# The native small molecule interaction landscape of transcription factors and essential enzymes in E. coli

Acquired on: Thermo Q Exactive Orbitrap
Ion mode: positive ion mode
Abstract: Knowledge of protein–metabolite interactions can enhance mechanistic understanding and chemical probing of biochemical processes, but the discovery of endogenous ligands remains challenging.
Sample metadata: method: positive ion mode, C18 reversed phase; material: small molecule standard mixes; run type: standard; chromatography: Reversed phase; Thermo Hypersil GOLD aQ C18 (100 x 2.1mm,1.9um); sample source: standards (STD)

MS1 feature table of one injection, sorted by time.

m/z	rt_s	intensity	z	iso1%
225.076	162	2.9e4	-	-
177.993	162	2.3e4	-	-
381.801	162	1.3e4	-	-
255.123	162	1.1e4	-	-
236.948	162	1.1e4	-	-
178.123	162	1.0e4	-	-
269.139	162	9.3e3	-	-
504.266	163	2.7e4	-	-
399.149	163	2.1e4	-	-
282.950	163	1.8e4	-	-
288.926	163	1.1e4	-	-
499.828	163	1.1e4	-	-
342.888	163	1.1e4	-	-
185.057	163	9.0e3	-	-
481.855	163	8.7e3	-	-
218.995	163	8.6e3	-	-
346.912	163	8.5e3	-	-
249.044	164	1.5e5	-	-
187.073	164	1.2e5	-	-
237.021	164	7.7e4	-	-
178.979	164	7.0e4	-	-
239.022	164	5.9e4	-	-
177.000	164	5.8e4	-	-
256.984	164	5.2e4	-	-
233.066	164	3.5e4	-	-
306.019	164	3.4e4	-	-
282.019	164	3.4e4	-	-
241.017	164	2.4e4	-	-
316.921	164	2.4e4	-	-
331.083	164	1.6e4	-	-
376.888	164	1.4e4	-	-
298.947	164	9.6e3	-	-
329.005	164	9.2e3	-	-
181.159	164	9.1e3	-	-
172.153	164	8.6e3	-	-
229.449	164	7.4e3	-	-
254.987	165	1.6e5	-	-
263.021	165	8.2e4	-	-
267.054	165	3.8e4	-	-
221.026	165	3.7e4	-	-
